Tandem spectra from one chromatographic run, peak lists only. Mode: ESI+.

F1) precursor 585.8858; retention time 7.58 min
201.1301:41 569.5311:251 570.5380:92 584.3818:999 585.8918:80

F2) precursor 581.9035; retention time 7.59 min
89.0590:336 133.0858:999 134.0890:272 177.1138:922 178.1173:230 195.1224:204 196.1288:183 215.1457:217 221.1377:476 260.1112:183 267.1195:599 283.1763:370 301.2177:187 302.2125:200 311.2908:268 333.1906:540 349.1960:196 377.2120:468 419.2246:293 421.2436:272 525.2875:340 529.3843:183 579.3893:969 580.3847:276

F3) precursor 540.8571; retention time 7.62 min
89.0580:152 133.0867:258 144.0768:83 166.0928:102 177.1152:146 179.1146:75 200.9513:95 221.1424:173 245.1435:85 311.2932:104 333.1953:93 375.1966:79 377.2133:122 399.2742:81 419.2290:130 421.2372:93 422.2958:93 463.3274:77 526.2931:77 538.9763:85 540.8568:999

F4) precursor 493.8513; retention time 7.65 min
89.0594:890 111.1142:243 133.0874:999 177.1118:608 178.1164:544 221.1345:314 333.1893:468 334.1881:243 363.1654:256 377.2119:973 378.2194:256 397.3169:288 421.2474:243 427.2995:570 455.3289:352 481.2565:320 482.2628:359 485.3404:333

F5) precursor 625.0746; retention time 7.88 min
133.0858:53 177.1134:47 311.9507:45 393.9685:79 413.9753:46 477.9879:109 540.0056:143 541.0129:40 558.0179:90 622.0286:999 623.0310:390 623.4279:50

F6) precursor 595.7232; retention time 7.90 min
89.0613:354 133.0857:999 166.0891:199 177.1124:810 188.1070:204 221.1396:158 232.1327:155 243.1166:150 283.1729:271 333.1910:194 375.2045:196 377.2186:400 393.2057:213 421.2414:255 435.2166:199 463.2491:162 464.2578:189 465.2661:153 481.2592:218 499.3602:158 525.2967:182 569.3113:310 575.4066:199 593.4001:165

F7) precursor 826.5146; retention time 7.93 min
83.0847:72 102.0636:78 104.0610:68 133.0871:146 134.0898:74 144.0791:82 173.1156:68 177.1091:103 219.1301:70 223.0898:74 297.0624:70 369.2282:80 397.3399:87 421.2404:72 423.3065:999 424.3129:445 425.3113:91 439.2743:68 462.2304:70 495.3873:70 506.3593:74 536.3716:117 673.5208:72 769.4681:72 796.5051:82 822.5602:99 824.5242:126 826.5186:280

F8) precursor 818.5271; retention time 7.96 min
89.0599:69 117.0934:42 133.0860:168 144.0768:44 177.1137:150 188.1015:63 199.0989:37 229.1804:54 239.1515:35 283.1732:74 298.1686:39 303.1461:35 309.1917:36 331.1746:42 333.1868:93 377.2127:103 378.2120:39 383.3141:35 399.2652:35 419.3091:50 421.2422:140 423.3081:320 463.2493:45 485.3363:42 815.5276:38 816.0496:95 816.5445:60 818.5292:999

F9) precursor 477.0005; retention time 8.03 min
89.0614:999 132.9967:424 133.0849:862 133.1047:452 134.1083:602 144.0754:506 161.0929:438 177.1112:698 184.8852:424 197.0642:438 219.1111:493 277.0905:452 289.1630:698 295.2085:506 301.0055:438 307.1160:561 377.1672:438 377.2181:575 415.2821:493 419.2320:862 421.2375:479 441.3010:424 472.2404:438 472.3554:424 475.3031:452

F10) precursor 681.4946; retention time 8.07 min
87.0424:122 89.0597:318 117.0910:104 133.0859:999 144.0779:87 166.0909:103 175.0979:96 177.1128:740 221.1392:261 239.1492:138 253.2885:102 265.1678:163 283.1744:207 333.1878:171 375.1995:78 377.2130:296 401.2146:83 419.2259:153 421.2416:230 427.2990:105 465.2661:101 499.3585:138 513.3814:125 543.3884:76 607.4198:82 613.3420:124 657.3639:148 679.4404:465

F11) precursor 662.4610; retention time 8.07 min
89.0596:453 102.0684:101 117.0905:133 133.0861:999 134.0891:158 144.0778:126 166.0911:181 177.1125:993 178.1174:117 188.1039:199 210.1185:135 221.1391:325 265.1676:113 283.1768:220 331.1746:116 333.1885:292 375.2000:109 377.2145:421 419.2252:151 421.2390:258 507.2807:114 657.3668:222

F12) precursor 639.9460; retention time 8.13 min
89.0596:121 97.0977:117 102.0676:85 133.0853:308 144.0768:83 149.0989:81 177.1100:229 201.0990:102 202.1368:83 227.1275:87 243.1272:95 309.1900:91 315.1613:85 317.1649:83 327.2020:114 331.1750:93 333.1910:85 377.2155:121 378.2005:98 385.2155:104 449.3148:85 465.3222:106 467.3825:83 569.3171:87 636.4288:87 637.3400:89 637.4429:999 638.4448:377

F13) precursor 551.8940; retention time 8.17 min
89.0599:348 117.0902:125 133.0860:999 134.0897:154 177.1119:773 199.0945:159 221.1383:298 283.1772:189 289.1611:132 331.1718:133 333.1889:311 377.2161:386 421.2396:357 441.3219:143 525.2873:190

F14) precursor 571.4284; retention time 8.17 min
87.0411:105 89.0592:457 117.0904:203 131.0688:144 133.0862:999 166.0897:88 177.1109:452 178.1166:93 195.1248:90 221.1366:208 283.1754:184 303.1444:94 331.1764:96 333.1877:172 347.1702:119 375.1983:133 377.2129:331 378.2151:90 413.2875:105 421.2394:246 443.2953:144 463.2527:232 464.2463:99 465.2668:142 481.2590:124 525.2877:178 567.3014:98 569.3152:362

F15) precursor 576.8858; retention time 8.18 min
89.0006:61 89.0594:78 133.0874:223 134.0897:89 144.0791:57 152.0803:57 155.1061:55 177.1140:216 188.1023:52 261.1754:71 267.1307:61 285.1270:55 321.1663:52 333.1508:57 333.1899:70 419.3134:54 421.2449:77 427.3176:58 481.2608:58 513.3514:52 525.2903:54 543.3859:54 551.3004:62 569.3073:65 571.4214:67 576.8851:999

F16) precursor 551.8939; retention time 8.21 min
89.0603:999 115.1118:305 117.0937:333 125.0621:289 133.0867:838 171.1410:327 173.1507:394 177.1121:865 231.1928:283 375.1973:283 377.2120:300 479.2371:394 481.2686:416 525.2850:505 549.3734:477 550.3204:316

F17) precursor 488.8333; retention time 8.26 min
233.1149:999 234.1179:166 235.1319:51 251.1223:59 361.1889:54 488.8369:61

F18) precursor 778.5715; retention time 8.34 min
89.0607:33 113.1343:38 117.0903:37 163.0754:35 170.0894:30 171.1435:38 173.1327:37 191.1792:31 222.0469:34 227.1296:44 251.1589:30 283.2613:55 293.0395:31 317.2110:37 368.1751:31 371.2691:31 392.3103:31 435.2884:41 463.1469:39 463.3569:30 491.3788:32 493.3452:31 521.2958:32 604.4082:45 775.4867:56 775.5415:67 776.5283:44 778.5726:999

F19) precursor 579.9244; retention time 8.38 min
117.0907:443 124.0866:282 137.0951:475 162.1359:306 164.9202:354 173.1535:765 174.1607:596 195.1399:282 199.1705:370 231.2012:370 250.1901:282 255.1669:274 331.2018:346 345.2649:274 369.2544:620 371.2381:290 464.3221:298 487.3186:322 488.3333:346 503.3434:322 563.3781:532 577.4084:999 578.4188:540

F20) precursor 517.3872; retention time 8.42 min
133.1414:43 137.1338:45 163.1194:41 180.1471:46 235.1352:84 261.1472:999 262.1481:265 361.2722:58 362.2664:66 364.2995:49 375.8959:52 398.1819:41 514.4154:78 515.3593:89 517.3853:360

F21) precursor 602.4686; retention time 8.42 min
89.0589:21 105.0670:22 121.0636:21 133.0840:23 139.0537:25 144.0863:23 147.1189:22 164.1250:20 181.0869:25 183.1158:21 195.9721:21 211.0959:25 237.9579:23 244.1290:26 247.1423:30 255.1504:27 301.1782:24 317.1296:25 317.1736:21 345.2024:73 346.2106:26 366.9650:21 487.4009:25 519.4427:21 534.3719:21 599.5930:21 600.4432:23 602.4659:999

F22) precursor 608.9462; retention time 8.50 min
115.0924:193 115.1117:600 116.1140:149 117.0902:199 131.0836:145 153.0888:139 171.1393:420 173.1544:999 223.1314:145 231.1958:474 289.2331:136 369.2607:183 371.2404:405 387.2772:193 389.2457:145 393.2656:139 411.3629:158 429.2803:174 447.2385:133 483.3732:149 545.3677:164 563.3678:174 606.4206:158

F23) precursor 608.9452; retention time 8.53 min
95.0889:148 101.0961:268 115.1113:449 116.1112:152 117.0901:510 124.0840:185 131.0858:152 135.1002:152 171.1357:355 173.1538:999 174.1575:174 231.1933:304 312.2216:192 371.2387:398 387.2714:156 427.3062:163 446.3148:166 485.3391:181 505.3309:170 605.4318:170 606.4371:315

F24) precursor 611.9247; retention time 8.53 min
100.0754:24 115.1129:35 117.0906:28 119.0843:30 135.0801:29 171.1366:28 173.1532:49 174.1619:31 255.1503:23 283.2658:27 284.2643:23 311.2200:63 311.2939:24 315.1536:24 329.1419:28 345.1981:35 369.2624:52 371.2419:28 388.2711:30 411.3622:34 427.3650:33 429.2825:31 437.3617:49 445.3032:26 447.2978:48 485.3443:34 543.3962:26 611.9248:999

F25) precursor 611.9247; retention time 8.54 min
115.1121:35 157.1015:24 159.1172:21 171.1381:55 173.1522:52 177.1104:29 193.0893:30 203.1415:26 233.1152:26 311.2202:27 313.2714:31 317.1682:21 369.2627:23 371.2416:31 372.2466:21 389.2513:25 411.3596:40 412.3722:24 423.3571:27 427.3068:33 429.2796:36 562.2123:21 604.3220:25 611.9242:999

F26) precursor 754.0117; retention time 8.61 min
87.0455:999 125.0960:354 127.1126:395 135.1110:395 153.0776:343 179.1064:364 183.0618:354 189.1115:552 231.1385:333 231.1597:479 263.1745:395 271.2408:364 279.1561:395 291.0793:354 293.2203:375 369.1158:364 387.2409:343 443.2817:593 475.2855:395 479.3796:364 502.2180:364 515.3069:479 557.3924:343 704.5061:343 751.4641:364 751.5212:416 751.6466:395 752.4700:510

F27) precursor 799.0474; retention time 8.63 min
171.1379:999 172.1428:169 177.1121:47 203.1287:41 215.1647:41 221.1362:82 289.1685:47 333.1896:68 377.2077:47 413.2849:47 799.0466:75

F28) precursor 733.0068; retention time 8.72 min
89.0599:95 133.0852:84 171.1381:999 172.1421:78 177.1132:62 227.1279:46 228.1328:52 289.1621:40 377.2137:49 419.2326:48 729.5116:47 730.4927:48 731.4972:74

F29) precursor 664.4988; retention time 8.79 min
115.1102:57 117.0910:43 133.0859:104 171.1380:999 172.1430:101 173.1534:195 215.1621:48 231.1937:94 233.1740:58 333.1895:55 371.2386:43 429.2840:54 487.3281:49 661.4658:104 662.4740:89

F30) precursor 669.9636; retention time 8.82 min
115.1120:16 117.0899:20 131.0723:17 171.1389:61 173.1531:61 174.1538:14 177.0878:14 199.1738:16 231.1949:14 273.1631:14 311.2169:17 355.2606:15 369.2665:26 371.2422:20 387.2748:14 389.2373:18 401.2257:31 413.2658:24 415.2106:22 417.2209:20 429.2838:41 485.3474:22 505.3359:15 669.9663:999

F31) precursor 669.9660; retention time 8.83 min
115.1123:46 173.1542:48 199.1692:25 231.1960:17 289.2395:15 311.2158:12 312.2207:14 313.2003:18 371.2390:19 387.2682:16 411.3607:14 427.3019:15 429.2845:24 446.3202:15 503.3612:14 506.3231:12 543.3774:12 563.3822:12 601.4287:13 621.4185:13 668.4350:13 669.9656:999

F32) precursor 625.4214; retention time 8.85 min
171.1379:793 172.1430:126 215.1620:42 274.9345:44 289.9377:52 345.2042:42 352.9481:56 415.9725:60 477.9902:108 540.0051:116 558.0179:48 622.0266:999 623.0317:353 623.4464:40 625.4208:425

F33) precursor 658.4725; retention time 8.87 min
99.0442:58 115.1122:154 135.0740:55 171.1364:80 173.1548:104 193.1033:57 223.0927:60 261.1451:73 286.2242:60 301.1782:65 329.2151:61 343.1706:58 359.2202:58 371.2366:75 377.2273:64 389.2713:58 399.2141:120 400.1752:73 400.2137:74 401.2321:999 402.2365:211 411.3600:179 412.3659:121 430.2842:100 601.4214:67 619.4352:64 656.4709:68 658.4702:246

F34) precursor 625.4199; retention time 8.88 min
113.1322:42 125.9909:53 167.1091:83 171.1380:143 199.1687:119 285.9514:43 290.9317:42 345.2019:69 393.9783:40 413.9759:58 415.9803:56 475.9980:68 540.0090:163 541.0029:45 559.0184:59 622.0259:999 622.9683:44 623.0325:309 623.4454:41 625.4184:116

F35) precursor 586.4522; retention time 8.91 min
111.0805:45 157.1065:48 213.1115:65 301.1370:64 303.1651:72 319.1896:83 329.2087:158 398.3488:83 411.3621:999 412.3639:366 413.3704:55

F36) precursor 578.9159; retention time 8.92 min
127.1115:59 133.0855:62 159.1184:45 171.0918:48 171.1387:999 172.1415:113 181.0841:54 199.1723:90 200.1732:57 215.1602:49 265.1726:65 289.1627:60 303.2933:42 319.1869:113 324.1793:70 333.2597:42 351.7968:45 377.2113:49 467.3779:44 485.3438:51 525.2818:43 531.4064:56 575.4321:70 576.4224:67

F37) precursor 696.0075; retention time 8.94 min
115.1122:329 117.0904:158 149.0956:101 173.1534:999 174.1556:164 175.1336:177 201.1639:126 231.1950:276 233.1772:278 255.1561:103 265.1332:112 313.2057:166 347.2281:112 347.2775:179 359.2196:99 369.2593:145 371.2428:143 387.2731:225 429.2829:268 445.3230:143 485.3429:175 487.3246:114 545.3738:120 619.4398:143 692.5358:126 693.4739:204 693.4940:198 694.4901:156

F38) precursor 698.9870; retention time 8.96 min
115.1118:28 117.0894:16 173.1525:95 185.1348:17 214.1565:18 227.1313:15 231.1929:26 232.1998:15 241.1572:12 261.1446:27 311.2213:29 317.1734:13 347.2765:17 369.2605:19 371.2365:14 377.2421:19 387.2721:12 401.2275:12 417.2217:39 429.2853:23 443.2327:14 445.2572:15 445.3090:18 485.3359:12 487.3257:15 545.4129:17 697.4638:15 698.9871:999

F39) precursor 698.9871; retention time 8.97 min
115.1118:33 116.1161:14 153.0925:14 173.1540:84 174.1573:29 231.1967:23 289.2367:14 311.2208:22 313.1976:20 371.2381:29 377.2295:15 387.2708:14 401.2228:13 415.2125:20 417.2250:54 418.2307:21 427.2987:18 429.2823:35 505.3398:17 561.3925:14 621.4131:18 629.4277:18 697.4733:28 698.9870:999

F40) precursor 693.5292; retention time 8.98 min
109.0664:77 115.1130:370 117.0899:339 119.0843:79 167.1077:75 173.1538:999 174.1566:106 175.1367:104 191.1673:87 231.1974:199 233.1758:175 255.1559:77 309.2343:80 311.2192:89 313.1964:72 369.2648:100 371.2428:196 379.2461:125 387.2710:170 429.2824:260 445.3094:82 447.2972:83 503.3540:72 543.3939:94 561.4026:75 603.4072:77 690.4913:115 691.5090:264

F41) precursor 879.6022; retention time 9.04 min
87.0407:75 89.0599:107 119.0887:86 133.0859:79 135.1133:77 165.0524:77 171.1383:999 172.1427:98 177.0867:133 177.1153:90 179.1305:109 184.1034:75 197.0753:98 221.1384:128 283.2641:86 333.1796:77 345.2558:101 361.2310:81 371.1772:79 371.2501:101 399.2357:81 419.2427:79 421.2411:96 501.2884:105 570.3781:77 876.6348:103 877.6061:145 879.5903:86

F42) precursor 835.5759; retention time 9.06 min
89.0615:57 117.0901:45 133.0860:121 171.1380:999 172.1411:170 333.1933:63 643.4296:47 833.5910:44 835.5792:67

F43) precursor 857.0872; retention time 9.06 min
87.0439:51 110.1068:46 115.0744:51 127.1531:74 149.0994:51 169.1930:47 171.1378:999 172.1420:132 193.0839:57 211.0930:65 273.1761:51 291.1658:46 295.1823:55 303.2115:46 375.1904:77 391.1890:48 421.2486:55 499.3642:47 501.2781:66 515.3589:51 565.3666:62 575.3717:60 602.4636:58 644.4326:53 771.5098:60 823.2244:51 854.5994:126 857.0751:86

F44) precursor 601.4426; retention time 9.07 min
315.1565:74 317.1729:999 318.1760:140 319.1820:72 411.3621:837 412.3651:265 413.3701:77 601.4424:216

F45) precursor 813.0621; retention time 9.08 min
133.0858:83 171.1384:999 172.1413:92 177.1137:84 215.1635:59 377.2120:68

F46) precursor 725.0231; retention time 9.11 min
101.0934:71 115.1129:181 117.0901:119 133.0855:62 158.9638:86 173.1553:610 174.1583:110 175.1333:104 177.1143:65 199.1280:67 199.1696:999 200.1729:166 226.9515:91 231.1940:137 232.1994:71 233.1745:175 289.2381:66 333.1856:72 369.2593:84 371.2436:149 372.2411:78 387.2688:62 429.2846:64 485.3435:110 487.3242:103 503.3589:71 545.3596:64 722.5376:65

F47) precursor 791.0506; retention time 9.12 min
133.0839:44 171.1384:999 172.1412:105 177.1123:56

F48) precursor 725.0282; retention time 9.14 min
115.1117:355 117.0910:407 158.9643:107 171.1382:809 172.1411:100 173.1538:999 174.1569:136 175.1333:220 199.1711:162 231.1959:421 232.1999:99 233.1782:210 291.2165:108 311.2206:100 369.2625:167 370.2630:146 371.2391:119 387.2740:167 389.2539:184 427.3020:176 429.2856:372 445.3096:112 469.2993:145 487.3250:142 488.3297:108 543.3841:110 563.3726:116 680.4606:100

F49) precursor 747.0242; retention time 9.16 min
133.0864:43 171.1386:999 172.1426:111 177.1137:60 333.1886:49 745.5193:51

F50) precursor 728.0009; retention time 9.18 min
115.1133:38 133.0876:24 171.1386:586 172.1431:84 173.1538:70 231.1952:24 262.2520:26 289.1663:25 333.1892:42 377.2152:25 387.2724:31 417.2263:29 419.2236:25 725.0131:29 726.0116:28 728.0024:999

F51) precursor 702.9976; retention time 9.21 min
89.0604:46 133.0858:79 171.1383:999 172.1413:120 333.1884:47 417.2264:49 701.4927:72

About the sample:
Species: Homo sapiens
Instrument: maXis
Time: clinic visit
Side: Right
Extract: methanol 100%
Method: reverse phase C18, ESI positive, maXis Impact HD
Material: face skin swab
Clinical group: transplant recipients, chronic illness
Treatment: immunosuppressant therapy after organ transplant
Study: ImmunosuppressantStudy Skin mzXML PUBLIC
